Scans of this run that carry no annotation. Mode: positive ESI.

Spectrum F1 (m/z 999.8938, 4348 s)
392.4709,17
557.6117,20
600.6981,15
605.9578,14
632.5930,22
633.2672,21
747.9170,17
781.8104,36
880.0594,16
927.0054,31
937.1342,14
954.3142,33
957.1261,20
958.2244,14
961.1543,35
981.1666,100
982.0143,29
983.8253,44

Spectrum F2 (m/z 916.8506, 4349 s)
321.3547,5
577.6791,14
578.5931,7
586.6676,23
603.5978,11
604.6372,45
605.6957,6
606.6934,9
614.7343,7
631.6246,29
632.5640,59
633.6794,16
634.7354,23
659.6400,42
660.6439,100
661.6898,10
688.6362,16
898.9087,68

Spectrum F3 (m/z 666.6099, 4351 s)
118.8983,13
119.8663,13
124.9547,12
189.8633,11
210.8996,11
252.7232,10
311.2907,100
336.3119,11
338.1686,9
369.3466,22
397.2475,12
403.0852,12
409.1390,13
497.2678,22
550.8551,18

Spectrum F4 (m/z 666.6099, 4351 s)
145.0081,48
214.2291,25
221.8151,22
228.1883,20
302.9139,17
323.2053,56
338.3775,69
385.2975,39
408.6678,53
418.2903,19
591.8050,19
606.7134,30
610.2953,69
614.3373,26
632.3041,28
648.6040,100

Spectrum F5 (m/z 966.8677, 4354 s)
617.6180,19
619.9476,8
620.7377,20
621.7866,14
639.6927,8
653.6881,5
654.6904,3
655.7302,6
667.6112,4
681.5809,10
682.7255,7
683.6670,8
684.8336,3
685.7321,4
708.8397,3
709.6683,4
949.1174,9
949.8961,100

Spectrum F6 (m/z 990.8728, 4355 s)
597.6970,10
623.6222,53
624.6359,33
625.5430,22
626.4653,11
651.6037,14
652.6255,14
653.6381,16
679.8161,12
683.6214,15
705.6633,10
707.7465,100
708.7505,57
709.7032,62
710.7241,34
733.7770,12
735.8033,8
736.7719,8

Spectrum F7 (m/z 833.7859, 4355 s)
97.1002,8
105.8904,1
111.1155,4
124.9981,3
184.0710,100
185.0745,28
186.0752,17
187.0787,2
257.2447,12
263.1474,1
271.2590,5
277.7402,1
359.0842,1
493.6788,1
605.8923,2
630.5321,2
643.3270,2
796.3463,1

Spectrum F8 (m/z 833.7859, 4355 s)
257.2995,2
281.1868,1
504.2409,2
521.5834,2
523.5601,4
537.6631,9
549.5634,7
551.5997,16
563.5529,35
565.6719,12
577.6453,100
578.7698,3
581.3077,2
591.7147,9
595.7697,2
605.7772,7
772.9916,1
815.6682,2

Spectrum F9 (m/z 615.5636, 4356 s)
169.1511,14
225.1806,15
253.2329,25
271.2664,44
273.3014,21
281.3022,28
289.3013,13
291.2216,11
299.2902,53
307.3708,17
309.2577,19
317.2932,27
319.2684,13
345.2690,100
347.3238,47
373.2639,42
375.2845,30
598.4371,13

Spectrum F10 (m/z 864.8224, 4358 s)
267.8817,23
286.1513,27
327.8936,38
399.1367,24
415.7236,40
430.3234,19
485.7474,21
530.7814,25
606.6302,23
609.6022,23
620.0968,26
689.5151,26
697.0474,43
783.5698,24
794.7716,31
837.1956,56
846.9613,100
848.0597,68

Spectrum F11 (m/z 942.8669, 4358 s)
565.5432,2
591.6653,4
592.6348,12
593.6326,13
615.6829,3
631.7094,2
642.6677,5
643.7798,7
657.7023,4
658.6664,2
659.7067,3
660.6515,2
685.6395,4
686.6934,4
924.0460,2
925.0612,12
925.9160,100
926.9507,2

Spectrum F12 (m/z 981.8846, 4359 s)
555.4885,51
574.5526,42
575.6677,87
577.6265,57
627.2189,25
637.5696,28
643.6782,32
657.7000,43
671.5305,39
685.7009,29
700.0347,27
841.0414,42
923.0950,44
923.8878,41
938.8655,100
963.1447,61
963.9463,71
965.0483,58

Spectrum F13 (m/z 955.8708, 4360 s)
401.1920,59
422.5127,45
629.6962,34
633.7855,29
657.7487,31
659.5317,50
673.7602,31
674.8483,100
814.8286,45
840.0669,33
860.9000,45
892.7611,30
896.4087,51
910.1342,37
937.1688,64
938.2046,95
939.1583,64
940.0454,90

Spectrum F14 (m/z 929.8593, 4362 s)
522.6677,20
547.5286,29
549.4771,31
575.5496,56
617.8086,26
659.8251,21
673.9871,53
687.6986,76
691.6421,32
701.8220,56
730.6986,34
870.1108,29
870.7372,29
882.4448,34
886.8885,66
893.0012,44
910.9965,52
911.9558,100

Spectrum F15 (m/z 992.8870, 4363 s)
597.4928,22
623.4994,40
625.7154,55
646.6744,27
655.7874,36
661.7132,39
682.5746,19
685.6342,52
706.8619,41
707.7708,51
709.7767,82
710.8237,49
711.7587,31
746.0343,19
933.8978,36
973.9707,53
974.9165,77
975.8837,100

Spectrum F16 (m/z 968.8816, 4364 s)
315.2654,5
593.7344,6
599.5563,18
611.6992,5
612.7300,8
613.7198,6
619.8754,13
620.7411,12
621.7307,9
647.7540,5
683.7373,17
684.7671,7
686.7510,7
712.7953,13
908.5886,4
949.9611,11
951.1121,30
951.9301,100

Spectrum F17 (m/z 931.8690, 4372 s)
245.0049,23
514.6881,17
577.5197,31
603.5638,33
605.6322,69
607.6749,18
622.5198,25
630.6984,18
633.6078,100
635.7970,31
649.8759,24
659.7360,43
661.7426,84
663.8546,32
689.7889,28
821.8188,18
847.3514,31
862.9441,19

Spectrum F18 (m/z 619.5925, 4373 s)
137.0835,13
155.1076,12
263.2338,16
265.3303,13
281.3017,22
289.2995,28
290.2150,12
307.3763,13
309.3337,43
321.3448,20
335.3325,27
336.2526,14
345.3304,55
363.2726,100
364.1111,13
373.4583,31
377.4577,13
391.3718,23

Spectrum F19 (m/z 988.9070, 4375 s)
577.5823,8
578.5859,12
579.6426,7
603.6219,20
604.5906,54
605.6212,44
606.6981,7
632.6736,9
633.5986,6
660.6622,11
661.6956,12
687.7418,30
688.7308,100
689.7150,87
714.6464,6
715.8047,14
970.9360,22
971.9725,48

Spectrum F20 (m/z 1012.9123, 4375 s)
601.5814,4
603.5916,51
629.5905,9
631.6187,18
657.6650,2
659.7169,3
685.6873,21
687.7166,6
689.7983,4
690.6954,8
691.8370,5
711.8539,3
713.6869,100
714.4873,2
715.7028,5
977.9785,7
995.0353,8
995.9397,56

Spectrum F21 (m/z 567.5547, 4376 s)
128.0717,11
141.0556,16
142.1207,19
151.1265,11
156.1248,26
165.1459,10
169.1386,16
183.1543,45
254.3069,40
255.2522,13
282.2147,19
283.2459,13
291.3092,30
292.3611,20
298.2681,20
310.3605,100
311.3422,51
326.3477,11

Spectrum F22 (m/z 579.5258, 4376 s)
123.1453,17
135.0761,13
137.0623,13
221.1113,13
240.2542,31
241.2442,12
248.2245,24
265.3226,80
266.2963,86
267.2415,100
294.1944,17
309.3427,12
314.2299,14
321.3389,22
322.3156,27
327.1443,14
453.2261,22
504.6715,19

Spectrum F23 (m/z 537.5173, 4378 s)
99.0779,7
113.1238,13
127.0890,12
137.1009,3
141.1661,13
183.1687,11
224.2834,4
239.2239,20
257.3195,10
269.3175,4
277.2982,3
281.2640,100
282.1026,4
291.2954,6
297.2839,41
313.3649,6
504.2355,3
520.1889,9

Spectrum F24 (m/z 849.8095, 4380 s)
353.0002,8
537.6353,6
538.4030,12
563.5395,10
564.7061,10
565.7203,33
566.8249,22
567.6973,20
580.6404,25
592.6445,100
593.7095,57
607.7468,9
630.4270,6
697.4967,6
787.5898,10
813.6547,6
822.1152,14
825.1505,8

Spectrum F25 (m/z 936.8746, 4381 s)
550.6047,24
551.5009,27
552.5347,23
577.6993,22
578.5544,51
579.6566,53
606.5953,41
607.6030,44
608.6342,20
609.7030,20
634.6395,39
635.6213,69
636.6475,73
637.6556,85
662.6836,81
663.6555,100
691.7192,21
920.0233,42

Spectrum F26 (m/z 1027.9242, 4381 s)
327.0532,14
420.4846,15
434.4442,15
549.5222,15
630.9371,14
678.7013,12
716.2747,15
952.7734,12
968.5884,33
975.1757,21
987.0480,11
990.2129,13
993.1736,25
997.9148,100
998.8221,11
1009.2169,46
1009.9496,41
1010.7494,25

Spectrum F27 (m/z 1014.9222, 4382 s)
601.6573,10
602.5446,22
603.6236,28
604.5884,26
605.6012,19
630.6102,15
631.6293,14
632.6790,12
686.7231,17
687.6908,18
713.6952,25
714.6654,75
715.6707,81
716.7909,15
717.6885,16
980.0144,10
997.0029,58
997.9486,100

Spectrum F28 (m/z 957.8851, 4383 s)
347.3059,62
496.4190,42
514.7979,43
575.4811,44
577.5726,83
631.5463,56
635.6921,99
659.6730,74
679.7629,42
685.4684,81
786.7557,44
811.4707,63
827.3517,46
838.8787,49
899.0814,64
934.1075,57
940.1613,100
942.1515,59

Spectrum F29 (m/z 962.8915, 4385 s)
576.5823,12
577.5909,33
578.5695,59
579.5879,55
604.6199,14
605.6426,19
606.6277,14
607.7046,13
635.7087,15
660.6891,14
661.6698,36
662.6838,85
663.6622,100
688.7105,43
689.7223,65
690.7373,14
691.6770,18
945.9480,49

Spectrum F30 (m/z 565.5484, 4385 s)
113.1493,11
127.1260,21
141.1483,26
155.1109,21
169.1836,29
179.1641,7
183.1208,32
197.2166,8
239.2810,21
281.2254,46
297.3298,34
299.1899,9
307.3279,7
309.2529,100
325.3232,6
507.4435,9
547.4963,12
548.5514,32

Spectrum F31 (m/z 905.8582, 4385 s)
552.4883,3
577.5590,10
578.6595,41
603.6735,29
604.6581,67
605.6653,69
606.6709,100
617.4908,4
625.7753,4
631.6052,16
632.7327,25
634.8656,4
688.6600,3
723.4081,6
777.6046,4
802.9270,4
887.8796,7
888.8347,43

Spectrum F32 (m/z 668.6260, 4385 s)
167.1017,18
179.1994,17
192.8866,19
205.0232,34
222.2647,20
297.0621,22
363.7439,16
397.1110,17
408.0976,17
429.2762,53
430.9814,23
446.7398,19
540.1284,18
594.3126,33
623.0520,28
645.7141,27
650.4943,100
652.3046,39

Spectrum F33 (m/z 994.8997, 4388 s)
611.6912,3
626.7651,5
627.6816,5
639.6654,5
645.7881,14
647.7806,16
648.7068,24
649.7570,19
653.7382,3
673.8299,3
695.7627,7
709.7522,5
710.6636,5
711.7643,11
721.7732,2
737.8164,4
977.2991,8
977.9569,100

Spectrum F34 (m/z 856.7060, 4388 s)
183.9830,100
293.2304,10
410.7035,11
488.1484,11
506.6583,26
590.6585,14
599.7321,15
631.6483,15
658.7689,18
668.8143,14
688.4507,11
704.8312,10
760.8458,18
796.1652,13
816.6919,11
822.0753,11
838.8523,58
854.8660,42

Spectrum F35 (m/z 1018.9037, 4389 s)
134.8615,77
165.0934,85
218.0997,80
262.7821,64
337.1208,89
449.6721,81
567.8920,81
577.3677,78
578.1147,82
684.6259,81
700.7358,86
723.6217,72
736.6309,100
834.3680,83
939.5514,86
969.6634,87

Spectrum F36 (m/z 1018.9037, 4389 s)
623.6405,100
624.6171,10
625.8165,26
626.6825,8
649.8146,13
651.5481,36
679.8005,9
707.7716,19
709.6053,18
711.7546,16
712.8396,10
733.6569,21
734.7112,22
735.6703,89
736.7719,49
737.7527,41
738.7377,39
761.7810,13

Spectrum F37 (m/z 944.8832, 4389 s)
363.3900,19
391.9388,21
575.4574,32
595.6359,30
603.7001,35
614.7606,22
615.7659,25
660.6646,25
662.7490,35
685.5163,20
687.6619,35
688.7982,100
689.8555,22
690.8812,22
898.5948,24
919.4703,23
926.0406,21
928.1458,43

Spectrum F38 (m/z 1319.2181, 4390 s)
527.5210,10
576.6049,11
616.7582,9
860.5845,10
888.5420,15
1016.9690,12
1065.7485,10
1104.6492,9
1246.3038,10
1260.3813,38
1266.5186,11
1271.2518,10
1275.3937,11
1283.9727,14
1301.8251,13
1302.5355,100
1303.3754,16
1311.1141,21

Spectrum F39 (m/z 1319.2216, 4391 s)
338.6770,38
493.8285,18
572.5326,29
607.0522,16
681.8398,23
821.2203,25
826.0750,29
903.9730,16
985.7343,20
1019.0833,15
1259.4766,14
1261.2246,18
1265.5343,25
1283.4115,19
1300.3798,43
1301.5560,100
1302.3447,36
1302.9897,22

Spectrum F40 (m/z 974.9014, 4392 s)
564.5693,3
577.5090,5
578.6320,5
591.6017,4
592.6439,4
647.6703,8
661.6619,2
662.7633,2
673.7355,2
674.8073,2
675.7634,5
676.7345,11
688.6583,3
701.8518,2
702.7500,8
958.0490,3
958.9956,6
974.9113,100

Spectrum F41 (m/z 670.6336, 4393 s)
293.1047,38
303.2722,27
317.3404,35
319.0206,41
347.2961,59
354.3796,41
364.4372,30
389.4498,68
391.4002,100
431.2682,24
463.4018,34
483.5157,32
516.5425,24
531.6517,54
627.6573,30
643.2408,35
652.7871,26
655.1233,41

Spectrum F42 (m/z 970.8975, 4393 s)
546.6800,16
601.5553,30
602.6090,87
621.7297,16
629.5320,12
631.5552,9
659.7422,10
671.7947,11
686.7092,16
687.6985,25
688.7202,25
713.7728,20
714.6992,27
730.7531,11
858.8472,13
952.1085,63
953.0200,87
953.9989,100

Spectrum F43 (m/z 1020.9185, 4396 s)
369.3289,10
624.5996,6
637.6581,6
650.5372,6
651.5696,10
663.7310,12
673.5576,14
690.7066,6
692.6551,6
721.7937,12
735.6326,12
737.8428,11
765.8511,6
985.6715,6
1002.3766,15
1003.4023,12
1004.0277,55
1020.9109,100

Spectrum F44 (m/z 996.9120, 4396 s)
95.0843,100
109.1002,52
123.1137,35
133.0076,34
150.1011,32
166.1178,33
167.2174,37
184.0719,41
193.2441,35
201.2326,35
259.2764,37
385.9063,41
466.3571,34
538.0757,37
745.5047,98
864.2106,33
941.4644,35
994.1985,39

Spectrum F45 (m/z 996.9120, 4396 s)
612.6396,12
613.7102,6
627.8848,6
628.7610,8
646.8481,7
647.7720,8
648.7430,14
649.8875,28
669.7678,14
675.7534,9
686.2633,5
697.7495,9
711.9197,8
714.1512,7
737.7545,6
978.1080,20
979.1541,28
980.0701,100

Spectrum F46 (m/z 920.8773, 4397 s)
564.5756,14
565.6097,12
591.5107,7
592.5941,11
593.5950,15
606.6338,4
619.6975,15
620.6021,24
621.6538,29
633.5502,6
635.6438,5
645.6882,4
646.6353,31
647.6422,40
649.6344,5
903.3407,17
903.9473,100
920.8865,15

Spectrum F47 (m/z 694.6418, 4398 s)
93.0323,23
104.9562,25
184.0711,100
244.1154,23
250.7777,27
305.9470,21
645.9990,29

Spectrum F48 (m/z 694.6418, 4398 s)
201.1025,17
283.2045,17
369.1173,19
436.6615,18
549.5438,24
551.6072,30
553.5933,30
579.3713,20
583.5247,20
585.4512,27
617.8674,22
635.6672,25
659.2407,30
670.8193,22
676.7063,59
677.6990,100
678.5208,46
686.5086,19

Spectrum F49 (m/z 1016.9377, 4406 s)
603.5884,22
604.5815,55
605.5471,32
606.6903,7
631.6172,11
632.6202,29
633.6670,17
660.6370,5
661.6788,4
687.6671,10
688.6881,34
689.6751,19
714.7012,6
715.7017,34
716.7002,100
717.6721,75
998.9678,36
999.9725,46

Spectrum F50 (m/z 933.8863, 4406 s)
95.0843,11
104.8896,5
109.0995,9
169.1592,5
175.0177,6
184.0710,100
359.1845,5
422.9524,5
446.1365,5
549.4767,10
605.5156,6
635.5815,15
661.6003,17
664.1917,6
826.1611,6
865.9973,5
870.1934,5

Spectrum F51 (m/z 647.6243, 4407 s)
179.2272,4
225.2230,6
247.1609,8
275.2410,5
281.2652,5
289.2940,6
297.3113,5
307.2958,5
309.3121,6
321.3477,6
335.3139,4
363.1815,14
364.3261,12
365.4078,4
373.3723,55
391.4405,100
392.4185,7
393.4595,7

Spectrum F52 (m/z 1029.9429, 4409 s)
591.8027,20
638.9065,16
673.9050,17
675.5973,15
714.8428,17
737.2415,20
742.0322,21
772.6785,22
859.9127,13
881.9456,21
913.0446,16
955.1306,19
969.0690,20
972.9108,14
999.8203,100
1007.3005,15
1011.6830,73
1012.9634,30

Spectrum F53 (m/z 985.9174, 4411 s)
559.9303,20
599.9955,23
643.5099,23
667.4059,16
674.6866,29
681.6038,23
734.7791,19
870.0669,24
885.8773,15
887.8883,22
896.7958,18
923.9562,16
926.2919,24
946.9763,45
951.4038,17
956.7167,23
967.2679,74
968.1071,100

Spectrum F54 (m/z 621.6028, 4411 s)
156.1795,53
170.0860,62
183.2034,46
184.1791,50
193.1957,51
197.2526,88
225.2765,50
239.2801,54
281.2014,79
282.2598,96
283.3043,51
292.2809,51
321.3727,48
338.2484,68
347.3611,51
392.4360,100
393.4703,56
604.5409,60

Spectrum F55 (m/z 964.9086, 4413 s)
550.5500,7
551.5392,6
577.5227,33
578.5479,100
579.5404,81
606.6662,5
607.7169,8
636.7254,6
662.6467,12
663.6938,34
664.6672,85
665.6532,88
689.7590,13
690.6692,60
691.6987,97
693.7827,5
719.7701,7
948.0099,20

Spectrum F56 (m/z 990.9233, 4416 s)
577.5627,14
578.5759,23
579.5688,20
603.5936,16
604.6288,41
605.5790,38
606.5636,10
607.6754,9
663.6506,7
688.7075,10
689.7000,32
690.7104,80
691.7020,100
716.8470,19
717.6877,24
718.6639,7
973.0547,9
973.9528,32

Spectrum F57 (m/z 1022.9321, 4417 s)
626.5977,12
627.6675,11
651.6852,6
654.8376,8
673.6388,18
676.7360,20
677.7422,16
696.0875,6
723.7333,12
737.6940,9
738.7084,13
739.7169,17
741.7238,6
763.8835,7
963.1078,5
1004.0850,9
1005.0747,18
1006.0425,100

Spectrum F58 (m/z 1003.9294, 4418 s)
311.2615,38
591.6309,41
609.5684,16
611.2812,16
620.6241,17
670.6359,32
675.6759,100
694.5057,18
703.7787,35
704.6680,18
716.8022,19
730.8019,25
733.7600,17
736.5448,24
761.7944,15
971.8434,17
985.7800,72
987.1101,28

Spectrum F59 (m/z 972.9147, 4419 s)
529.7635,42
575.4915,36
578.5012,20
603.5929,68
604.8267,77
613.8125,23
689.6710,38
692.8862,25
701.7673,21
715.5776,48
716.7311,79
767.6646,20
872.9940,24
898.7266,21
900.8837,24
931.6458,18
954.0370,51
955.0209,100

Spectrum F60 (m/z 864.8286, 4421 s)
392.2541,31
446.4965,36
530.5193,29
534.3055,26
552.6559,80
625.1764,27
775.5277,28
778.9178,31
799.7081,34
805.6407,69
819.7532,25
825.7843,39
827.0470,44
830.0366,35
836.5470,36
847.2268,47
855.4153,100
860.7152,66

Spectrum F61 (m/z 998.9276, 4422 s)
574.4230,16
601.5394,16
602.5985,16
631.6554,84
644.1720,26
649.7632,49
669.6709,18
671.8337,41
715.9529,30
774.3574,33
803.0800,18
858.2396,25
937.2003,17
939.1266,22
971.0621,15
980.1310,51
981.0535,100
981.9513,83

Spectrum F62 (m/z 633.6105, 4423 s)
149.0829,14
173.0592,14
265.2820,30
279.3203,22
293.2384,45
295.2947,39
303.3540,24
321.2852,67
350.3014,14
373.4154,21
377.3951,100
391.4239,16
559.6808,21
577.4494,16
587.4733,14
612.3104,18
615.1540,27
618.7670,26

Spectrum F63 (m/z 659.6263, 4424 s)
193.1431,7
261.3137,8
265.2141,13
275.2297,10
307.2626,12
321.3201,23
323.2971,9
345.2299,7
349.2743,14
359.3468,55
363.3123,14
373.3692,41
377.3551,100
391.4621,60
403.3727,10
405.4134,11
585.5875,8
641.6729,15

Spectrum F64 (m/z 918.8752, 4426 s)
235.9508,41
419.7940,28
553.3909,42
565.8506,69
582.7937,33
592.5729,38
599.3850,50
649.5177,40
661.9249,41
663.4955,36
706.5920,46
735.7363,27
804.8257,100
856.5629,68
881.2485,45
883.2579,89
890.9370,78
900.2483,51

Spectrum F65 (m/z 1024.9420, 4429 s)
526.1285,4
613.5588,4
675.9443,9
676.7520,19
677.7208,11
697.7075,3
702.8375,4
703.7191,5
741.4681,4
742.5261,5
768.6130,3
978.9189,4
981.8829,3
983.1566,3
1004.3691,4
1006.0497,17
1006.9683,19
1007.9493,100

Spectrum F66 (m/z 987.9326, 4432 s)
424.1046,18
426.1603,32
577.6446,26
660.7439,17
688.8586,100
731.4243,19
819.8380,27
899.6661,19
901.3196,16
914.1427,40
926.9072,24
941.1857,28
949.1534,16
955.6033,22
962.7224,54
968.8303,19
970.0227,48
970.7959,51

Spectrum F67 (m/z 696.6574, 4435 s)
133.0848,55
177.9959,27
240.8198,28
298.7577,27
311.2902,100
440.8744,25
483.9379,26
503.9839,27
521.2453,28
531.4280,28
643.4712,25
669.4448,27

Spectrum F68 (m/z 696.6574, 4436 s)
313.0516,7
322.2691,8
347.7463,13
485.2995,9
499.5191,7
592.8255,8
597.7150,8
608.5789,8
637.2354,17
638.7495,18
639.5677,11
654.3462,19
655.5511,7
660.7545,9
665.7273,11
668.9209,14
678.6021,61
679.4730,100

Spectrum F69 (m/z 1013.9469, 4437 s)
599.5804,12
695.8758,13
713.7201,43
714.7542,67
717.0376,14
719.7759,16
854.9490,13
870.0319,12
952.9766,16
954.0980,22
955.3505,18
971.2427,18
979.3613,13
981.6960,12
983.3416,13
995.3151,67
996.1302,100
997.0851,51

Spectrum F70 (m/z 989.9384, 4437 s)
266.1514,19
359.3792,23
465.4266,27
578.6915,32
604.5009,31
621.8688,37
688.8575,27
689.5933,57
690.8246,50
691.9299,26
715.6908,35
791.4332,18
877.0311,16
918.9525,17
932.7035,16
951.1614,18
971.9056,71
972.9587,100

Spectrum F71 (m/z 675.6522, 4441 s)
206.1826,13
207.1047,13
253.0794,12
265.0935,11
281.3405,12
289.3382,12
307.2573,31
322.3564,14
349.3792,15
373.4396,17
374.4235,59
375.3931,31
392.4004,100
393.4743,79
419.4355,19
657.0776,10
657.7606,49
659.6380,16

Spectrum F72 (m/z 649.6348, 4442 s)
169.2016,30
191.0155,11
212.2222,20
225.2716,12
239.2158,23
253.2398,11
263.1868,11
281.2693,43
297.2663,23
298.3677,11
318.8187,14
337.3936,24
374.4108,27
375.4154,62
382.3997,13
392.4005,40
393.4518,100
409.4794,33

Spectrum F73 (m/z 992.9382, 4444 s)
577.5670,39
578.5793,98
579.5635,66
605.5988,23
606.6508,43
607.6124,33
664.6901,16
665.7893,11
689.7517,11
690.7543,45
691.7609,76
692.7186,100
693.7000,84
717.7557,12
718.6799,54
719.7362,67
975.0471,6
976.0736,32

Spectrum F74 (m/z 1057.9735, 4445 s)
589.7963,59
645.6848,29
646.7543,35
674.6691,29
715.7329,32
729.8586,40
730.7795,28
733.4824,33
747.5577,37
758.9613,37
765.7146,38
805.5150,45
945.6289,27
998.0170,53
1016.4154,35
1023.2372,77
1039.9701,100
1040.8322,69

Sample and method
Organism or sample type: Homo sapiens
Acquired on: LTQ Orbitrap Velos
Study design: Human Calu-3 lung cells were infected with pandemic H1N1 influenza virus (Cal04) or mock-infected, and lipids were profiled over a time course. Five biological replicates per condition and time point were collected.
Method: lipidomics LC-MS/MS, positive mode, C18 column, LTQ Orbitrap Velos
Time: 12 h
Material: cultured lung cells, lipid extract
Treatment: pandemic H1N1 influenza virus (Cal04)
Extract: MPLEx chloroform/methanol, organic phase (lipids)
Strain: Calu-3
Data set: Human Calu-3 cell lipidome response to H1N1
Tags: omics, lipidomics, H7N9
